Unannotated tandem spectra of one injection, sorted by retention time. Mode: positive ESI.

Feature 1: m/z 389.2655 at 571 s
{101.0564 [666]; 111.0123 [726]; 123.0445 [726]; 149.0192 [832]; 149.1334 [757]; 174.1305 [636]; 179.1006 [484]; 179.1432 [424]; 184.8895 [999]; 193.0839 [439]; 235.0155 [454]; 235.0856 [696]; 235.1314 [742]; 277.1271 [500]; 285.1430 [636]; 288.7235 [500]; 296.1913 [469]; 296.3454 [726]; 299.0722 [605]; 304.1673 [817]; 305.1817 [757]; 319.2007 [681]; 331.1768 [772]; 333.1995 [772]; 346.2035 [454]; 347.1856 [484]; 387.1984 [409]; 387.2317 [424]}

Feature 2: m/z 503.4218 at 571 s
{109.0995 [626]; 113.9400 [542]; 121.0961 [494]; 123.1151 [529]; 140.0659 [614]; 150.0634 [481]; 161.0185 [542]; 165.0925 [494]; 193.0810 [517]; 257.1053 [529]; 277.1337 [602]; 287.6862 [494]; 299.0790 [517]; 305.2096 [602]; 312.2634 [602]; 317.1876 [554]; 320.1808 [505]; 387.3080 [529]; 389.2848 [554]; 391.2848 [650]; 401.2188 [626]; 417.4911 [590]; 445.2590 [602]; 447.3277 [505]; 466.3040 [505]; 501.3317 [529]; 501.3933 [999]; 501.4512 [722]}

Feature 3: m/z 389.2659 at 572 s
{95.0843 [627]; 111.1146 [593]; 113.0595 [576]; 119.0825 [779]; 121.1022 [593]; 137.0967 [864]; 145.1013 [813]; 149.0161 [830]; 179.0652 [897]; 188.9815 [694]; 191.0117 [846]; 192.0998 [660]; 203.0686 [677]; 215.1032 [999]; 225.0353 [593]; 231.1009 [914]; 235.1274 [677]; 253.1050 [779]; 263.0906 [576]; 263.1649 [660]; 333.1363 [846]; 333.1712 [796]; 336.1620 [660]; 341.2021 [694]; 342.1955 [677]; 346.1205 [694]; 359.2172 [576]; 373.2411 [728]}

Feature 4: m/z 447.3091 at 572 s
{109.0992 [223]; 123.0396 [171]; 149.0210 [180]; 165.1225 [206]; 175.9362 [162]; 193.0831 [193]; 221.1232 [180]; 222.1573 [193]; 225.0443 [206]; 226.9516 [162]; 243.1388 [162]; 263.1294 [188]; 275.1580 [197]; 277.1326 [197]; 305.2396 [171]; 375.2105 [210]; 385.2176 [193]; 385.2879 [167]; 387.2281 [197]; 391.2058 [167]; 392.3562 [167]; 399.2342 [197]; 429.2550 [188]; 444.3588 [215]; 445.1773 [171]; 445.2710 [280]; 445.3272 [447]; 445.3640 [999]}

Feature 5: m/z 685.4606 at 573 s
{124.1193 [460]; 167.0746 [431]; 172.1125 [480]; 181.0898 [441]; 183.0611 [411]; 193.0942 [539]; 222.1158 [509]; 226.9505 [999]; 258.2832 [450]; 265.1058 [421]; 271.1120 [490]; 278.8981 [460]; 290.8297 [402]; 331.1630 [411]; 349.1971 [450]; 350.2095 [450]; 387.3273 [460]; 416.2864 [450]; 422.8871 [450]; 429.0860 [411]; 431.3855 [578]; 445.3789 [647]; 470.1696 [500]; 501.9616 [529]; 520.9562 [558]; 554.4174 [460]; 578.6335 [421]; 683.5271 [509]}

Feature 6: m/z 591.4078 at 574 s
{127.1124 [438]; 151.1465 [466]; 153.0514 [438]; 158.9589 [438]; 173.0748 [419]; 193.0767 [419]; 212.0597 [752]; 212.1322 [438]; 213.0723 [790]; 270.3151 [628]; 270.9765 [438]; 292.7050 [637]; 307.1119 [533]; 307.2514 [466]; 321.1225 [409]; 322.2113 [447]; 357.2379 [504]; 379.2350 [409]; 388.2846 [552]; 406.3145 [466]; 419.2502 [466]; 515.4308 [419]; 520.4452 [419]; 531.3691 [552]; 533.3725 [666]; 533.3818 [562]; 589.3302 [666]; 589.4581 [999]}

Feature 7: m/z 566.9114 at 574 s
{149.0543 [190]; 153.0514 [219]; 158.9658 [232]; 169.0814 [198]; 187.1110 [198]; 211.0581 [181]; 226.9518 [999]; 266.1426 [194]; 271.1927 [185]; 294.9407 [325]; 307.1991 [185]; 352.2894 [207]; 364.2465 [190]; 383.2963 [211]; 430.3259 [202]; 430.9019 [185]; 437.2695 [185]; 450.3008 [185]; 497.3147 [202]; 520.5687 [460]; 520.5996 [270]; 535.8320 [194]; 548.5704 [194]; 563.3680 [198]; 564.3460 [257]; 564.3900 [308]; 565.3471 [287]; 565.3965 [266]}

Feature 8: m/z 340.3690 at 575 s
{88.0610 [573]; 95.0829 [500]; 99.1162 [536]; 100.0802 [621]; 112.1193 [463]; 116.1122 [694]; 121.1105 [707]; 124.1166 [378]; 125.0954 [524]; 128.1063 [512]; 139.1101 [500]; 142.1122 [353]; 149.1371 [439]; 153.0958 [231]; 184.8881 [500]; 185.1128 [536]; 206.0941 [548]; 207.0495 [475]; 213.1569 [366]; 222.1506 [317]; 233.2047 [146]; 240.2263 [292]; 270.3153 [341]; 325.1873 [439]; 338.3383 [999]}

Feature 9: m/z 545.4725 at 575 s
{124.0989 [394]; 134.9999 [394]; 139.0303 [359]; 149.1031 [473]; 167.1126 [377]; 179.0619 [368]; 195.0344 [412]; 219.1026 [447]; 219.1713 [368]; 263.1930 [394]; 269.2332 [482]; 309.1001 [403]; 331.1981 [377]; 375.3076 [456]; 431.3550 [403]; 447.3663 [412]; 455.4409 [482]; 457.4404 [719]; 471.3728 [421]; 483.4143 [421]; 486.3845 [368]; 503.3655 [394]; 505.3188 [412]; 527.4456 [973]; 529.5849 [534]; 542.3716 [386]; 543.3683 [640]; 543.4370 [999]}

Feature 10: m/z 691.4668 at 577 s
{99.0430 [480]; 133.0806 [451]; 138.1004 [557]; 206.8924 [423]; 216.9266 [778]; 226.9498 [740]; 237.1118 [480]; 251.0921 [951]; 252.0918 [423]; 261.1695 [500]; 269.1006 [480]; 270.9738 [720]; 295.1456 [442]; 309.1565 [432]; 351.1853 [490]; 352.9025 [490]; 427.2236 [519]; 437.2789 [432]; 473.4024 [480]; 506.3313 [461]; 623.2611 [519]; 632.4130 [634]; 644.2129 [461]; 661.3959 [509]; 688.4992 [769]; 688.5579 [538]; 689.4810 [999]; 689.5638 [519]}

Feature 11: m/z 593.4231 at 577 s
{98.9262 [290]; 101.0617 [314]; 109.0969 [261]; 111.1140 [250]; 137.0918 [244]; 151.0417 [250]; 153.0517 [261]; 156.1078 [273]; 159.9635 [250]; 161.1337 [244]; 167.0727 [261]; 195.1014 [279]; 211.0586 [412]; 213.0735 [999]; 239.0774 [285]; 247.1740 [325]; 269.1389 [255]; 277.1486 [244]; 292.0897 [308]; 293.1725 [250]; 381.2386 [261]; 419.2716 [296]; 477.3144 [250]; 479.2611 [389]; 523.3212 [325]; 533.3789 [412]; 562.8604 [337]; 591.3755 [819]}

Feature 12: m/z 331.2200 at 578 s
{94.0988 [940]; 108.0826 [392]; 109.1004 [724]; 138.0722 [685]; 153.1156 [979]; 178.1178 [724]; 203.1191 [822]; 220.0997 [783]; 237.1462 [744]; 255.1159 [803]; 263.1319 [744]; 265.1115 [999]; 274.1248 [842]; 277.1418 [235]; 286.1501 [862]; 329.1615 [529]; 329.1979 [646]}

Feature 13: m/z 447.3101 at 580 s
{163.0672 [317]; 181.0010 [317]; 182.0845 [325]; 188.9839 [349]; 233.1147 [349]; 237.1180 [333]; 280.7821 [325]; 282.1344 [349]; 301.1771 [365]; 310.1197 [373]; 316.1848 [341]; 319.2215 [626]; 330.8871 [325]; 335.1831 [412]; 347.2947 [333]; 360.2886 [325]; 361.2640 [341]; 377.2270 [357]; 383.2544 [349]; 387.2113 [325]; 387.2508 [341]; 389.2445 [611]; 399.3686 [381]; 401.2865 [349]; 445.2421 [531]; 445.2776 [999]; 445.3254 [960]; 445.3609 [357]}

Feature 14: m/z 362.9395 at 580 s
{90.9743 [191]; 111.1144 [186]; 132.9842 [186]; 135.1204 [213]; 139.1221 [191]; 151.0319 [182]; 158.9618 [913]; 168.0456 [186]; 178.0967 [200]; 191.1434 [177]; 223.0864 [191]; 226.9536 [177]; 233.1169 [191]; 238.0567 [186]; 249.0802 [177]; 249.1399 [168]; 268.2385 [182]; 274.2140 [209]; 291.2298 [191]; 301.1391 [191]; 305.1660 [209]; 315.2016 [177]; 333.0921 [186]; 347.2242 [223]; 360.2546 [209]; 361.1378 [204]; 361.1670 [195]; 361.2724 [999]}

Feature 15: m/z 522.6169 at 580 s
{103.0442 [357]; 109.1004 [627]; 111.0052 [321]; 116.1080 [335]; 121.0559 [321]; 123.0834 [343]; 135.1125 [343]; 149.1299 [394]; 161.0932 [372]; 165.0889 [328]; 191.9338 [350]; 235.1249 [343]; 250.1388 [999]; 254.2780 [357]; 277.1749 [387]; 278.1566 [328]; 282.3081 [321]; 291.1592 [328]; 331.2962 [387]; 380.3528 [387]; 422.4686 [350]; 433.3336 [387]; 434.4240 [321]; 435.3828 [343]; 470.7771 [437]; 489.5035 [343]; 520.3044 [496]; 520.3906 [518]}

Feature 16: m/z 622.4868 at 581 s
{109.0636 [436]; 158.0935 [384]; 158.9606 [641]; 164.9278 [470]; 225.1482 [384]; 237.1055 [427]; 247.1332 [436]; 270.0636 [444]; 295.1821 [401]; 313.1764 [589]; 366.1565 [393]; 382.1872 [427]; 399.2053 [436]; 475.5004 [384]; 482.5504 [401]; 488.2757 [419]; 490.3274 [401]; 503.3109 [615]; 504.3249 [453]; 505.3640 [401]; 510.5613 [683]; 512.5619 [384]; 551.2606 [999]; 552.2605 [504]; 566.2935 [401]; 578.2736 [401]; 579.2556 [470]; 620.4323 [863]}

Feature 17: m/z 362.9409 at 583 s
{107.0834 [206]; 107.9709 [196]; 123.0392 [191]; 134.0927 [215]; 140.8316 [255]; 147.0784 [230]; 158.9607 [691]; 179.1074 [191]; 205.1125 [220]; 215.1553 [206]; 245.1098 [220]; 246.1611 [235]; 251.1229 [215]; 253.2406 [225]; 263.1610 [181]; 266.1334 [196]; 269.0278 [191]; 278.1766 [225]; 292.1542 [230]; 305.1693 [377]; 305.2110 [211]; 306.2028 [191]; 346.1530 [201]; 346.2493 [250]; 347.1613 [201]; 361.1610 [279]; 361.2285 [925]; 361.2706 [999]}

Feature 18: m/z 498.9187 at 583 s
{123.0593 [99]; 158.9651 [227]; 172.1157 [77]; 226.9508 [999]; 228.9664 [82]; 231.1581 [75]; 294.9424 [84]; 331.1916 [88]; 346.2460 [99]; 351.3236 [95]; 367.9187 [82]; 389.2355 [124]; 393.2235 [75]; 405.4176 [82]; 410.8217 [77]; 413.2134 [84]; 433.2721 [106]; 441.3341 [102]; 461.4403 [77]; 495.5596 [137]; 495.7994 [95]; 496.2932 [126]; 496.3324 [234]; 496.4112 [80]; 496.5410 [150]; 496.8278 [232]; 497.2343 [88]; 497.3957 [84]}

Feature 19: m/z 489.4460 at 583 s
{123.0880 [143]; 127.0724 [150]; 179.0677 [150]; 207.0557 [172]; 207.0925 [154]; 208.9388 [146]; 216.9214 [143]; 226.9526 [161]; 270.3159 [157]; 325.0625 [165]; 325.9746 [143]; 331.1191 [212]; 333.2776 [168]; 353.1652 [157]; 361.1659 [146]; 362.2030 [154]; 375.3316 [161]; 376.3193 [165]; 385.2913 [161]; 403.3444 [168]; 415.3344 [161]; 417.2205 [165]; 447.3632 [154]; 454.2599 [168]; 485.7464 [212]; 486.3782 [172]; 487.3478 [161]; 487.4079 [999]}

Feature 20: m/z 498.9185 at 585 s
{86.9015 [101]; 89.1122 [88]; 117.0905 [83]; 123.0440 [74]; 126.0649 [81]; 158.9435 [92]; 158.9647 [292]; 165.1353 [76]; 181.0925 [108]; 226.2492 [81]; 226.9498 [999]; 226.9862 [74]; 227.1242 [79]; 233.1691 [85]; 237.1920 [81]; 261.1572 [74]; 294.9325 [79]; 334.2708 [78]; 363.1853 [85]; 375.3321 [79]; 386.2418 [81]; 460.4196 [87]; 495.5712 [135]; 496.2301 [99]; 496.3305 [256]; 496.5359 [92]; 496.8406 [200]; 497.3889 [258]}

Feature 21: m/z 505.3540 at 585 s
{138.0656 [403]; 177.1262 [464]; 191.0750 [386]; 191.1410 [464]; 193.0787 [999]; 205.2035 [535]; 260.2477 [491]; 282.0998 [455]; 284.2921 [482]; 322.8669 [455]; 329.1884 [394]; 346.1873 [455]; 351.1619 [403]; 371.1446 [394]; 410.2577 [508]; 414.2463 [526]; 415.3124 [473]; 428.3401 [403]; 429.1850 [464]; 437.2216 [552]; 443.3506 [491]; 459.3440 [420]; 502.9343 [464]; 503.2468 [403]; 503.2815 [604]; 503.3210 [981]; 503.3886 [824]; 503.4835 [526]}

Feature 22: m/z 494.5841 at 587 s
{109.1005 [560]; 125.0342 [483]; 127.0027 [516]; 138.0278 [472]; 158.9405 [659]; 158.9628 [856]; 173.1301 [461]; 226.9432 [472]; 229.1438 [527]; 239.1141 [494]; 243.2778 [494]; 251.1238 [527]; 256.2617 [461]; 268.1242 [472]; 305.2005 [461]; 312.1170 [560]; 318.7876 [461]; 320.2000 [494]; 356.1671 [472]; 357.2159 [494]; 367.1589 [494]; 377.1919 [450]; 435.3272 [472]; 437.1912 [505]; 447.2531 [560]; 492.3503 [812]; 492.4937 [472]; 492.5498 [999]}

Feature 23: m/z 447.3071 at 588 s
{109.0984 [313]; 121.0619 [326]; 123.0409 [299]; 123.0828 [279]; 143.0433 [320]; 147.1163 [340]; 151.0336 [306]; 152.0382 [326]; 167.1429 [408]; 174.9308 [313]; 178.9841 [326]; 179.0640 [272]; 223.0645 [286]; 232.0594 [272]; 292.2300 [279]; 307.1216 [320]; 327.1669 [333]; 353.2268 [306]; 365.1198 [333]; 387.2112 [374]; 389.2529 [326]; 389.2882 [272]; 444.2927 [299]; 444.3557 [299]; 445.2675 [992]; 445.3338 [387]; 445.3690 [347]; 445.3809 [999]}

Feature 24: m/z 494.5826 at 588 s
{95.0837 [523]; 118.0486 [402]; 121.1035 [383]; 125.0559 [402]; 156.1444 [448]; 158.9609 [999]; 161.1380 [392]; 165.1546 [411]; 180.0454 [383]; 181.0448 [402]; 181.1581 [402]; 191.1730 [467]; 193.1205 [430]; 223.0793 [458]; 235.1074 [402]; 240.2717 [420]; 242.2796 [691]; 324.3577 [458]; 343.2580 [420]; 422.2622 [448]; 428.3123 [439]; 433.2281 [402]; 440.1031 [411]; 460.3907 [420]; 461.2452 [439]; 478.4934 [486]; 491.5203 [411]; 492.5468 [672]}

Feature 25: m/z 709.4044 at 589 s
{173.1296 [171]; 215.1254 [299]; 226.9495 [313]; 242.9389 [164]; 293.1612 [153]; 297.1346 [146]; 313.0593 [150]; 315.0839 [146]; 319.2062 [146]; 336.1492 [150]; 347.1748 [146]; 353.2011 [153]; 357.2826 [157]; 371.1617 [202]; 379.9094 [160]; 429.2650 [160]; 429.3517 [164]; 466.5268 [999]; 467.5296 [237]; 468.5421 [240]; 469.5630 [146]; 600.8587 [157]; 639.3701 [160]; 671.3899 [226]; 687.4383 [150]; 688.8950 [153]; 706.4167 [150]; 707.4566 [390]}

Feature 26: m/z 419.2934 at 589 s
{122.0609 [569]; 135.0043 [527]; 146.9983 [541]; 153.0526 [541]; 158.9601 [916]; 160.9159 [680]; 172.9935 [735]; 203.0363 [680]; 204.1467 [541]; 212.0885 [680]; 219.1287 [541]; 221.0539 [541]; 234.1322 [902]; 235.1292 [541]; 259.1622 [777]; 303.1585 [541]; 305.2031 [555]; 321.2221 [555]; 347.2267 [652]; 349.1431 [541]; 352.8795 [610]; 355.3027 [569]; 359.2030 [610]; 375.2375 [722]; 377.2643 [610]; 416.3451 [610]; 417.2946 [999]; 417.3643 [610]}

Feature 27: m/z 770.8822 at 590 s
{181.0915 [108]; 184.0011 [111]; 184.0710 [999]; 193.0821 [127]; 211.1332 [108]; 219.1140 [113]; 226.9492 [471]; 251.2010 [104]; 276.1545 [106]; 277.1429 [106]; 293.1681 [101]; 343.1037 [104]; 361.2287 [106]; 362.9241 [412]; 430.9275 [127]; 432.9886 [118]; 433.2495 [137]; 466.5372 [146]; 481.4986 [120]; 487.3556 [104]; 495.2524 [104]; 569.2607 [113]; 572.4814 [108]; 591.7263 [122]; 713.4966 [118]; 767.4576 [153]; 767.6071 [127]; 768.5832 [207]}

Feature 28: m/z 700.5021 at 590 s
{50.0724 [290]; 158.9673 [247]; 166.1240 [285]; 178.0518 [247]; 226.9519 [999]; 243.9463 [247]; 279.0941 [258]; 293.1559 [252]; 294.9370 [333]; 320.1472 [435]; 362.9184 [274]; 376.2168 [386]; 376.2656 [263]; 403.2288 [252]; 408.1919 [301]; 430.9222 [343]; 459.3011 [258]; 466.5297 [306]; 504.3264 [285]; 509.2339 [274]; 572.2736 [274]; 588.3489 [301]; 597.4270 [269]; 639.4891 [285]; 640.4479 [269]; 649.4785 [306]; 697.5319 [462]; 698.9814 [285]}

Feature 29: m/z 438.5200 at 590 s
{107.9711 [579]; 137.1037 [594]; 139.1059 [550]; 141.0965 [738]; 149.1376 [999]; 151.1496 [565]; 167.0694 [709]; 209.1548 [623]; 211.1052 [594]; 214.2551 [753]; 241.1225 [608]; 243.2815 [579]; 270.3227 [753]; 281.2129 [666]; 282.2786 [623]; 295.0811 [579]; 309.1630 [579]; 311.1971 [594]; 323.1064 [724]; 326.2300 [680]; 330.2146 [579]; 335.2247 [637]; 355.2670 [565]; 392.2180 [608]; 398.2443 [680]; 421.2186 [594]; 436.2771 [753]; 436.3073 [637]}

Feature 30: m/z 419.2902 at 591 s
{124.0860 [266]; 124.1215 [305]; 137.0547 [246]; 149.0266 [363]; 158.9685 [305]; 175.0291 [285]; 205.0816 [273]; 205.1272 [285]; 249.1780 [259]; 251.1203 [305]; 253.0701 [279]; 253.1018 [305]; 263.1583 [311]; 265.1705 [253]; 266.1599 [324]; 279.1806 [253]; 290.2121 [266]; 291.1249 [298]; 303.1670 [331]; 331.1917 [305]; 347.2878 [305]; 357.2167 [273]; 361.1586 [285]; 362.9651 [363]; 387.2240 [259]; 389.2711 [311]; 417.2455 [999]; 417.2975 [448]}

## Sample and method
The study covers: Acropora, Porites
Mass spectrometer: maXis
Transect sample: C
Material: coral or algae tissue disc
Method: maXis qTOF positive mode
Extract: 70% methanol
Setting: Vostok island
Title: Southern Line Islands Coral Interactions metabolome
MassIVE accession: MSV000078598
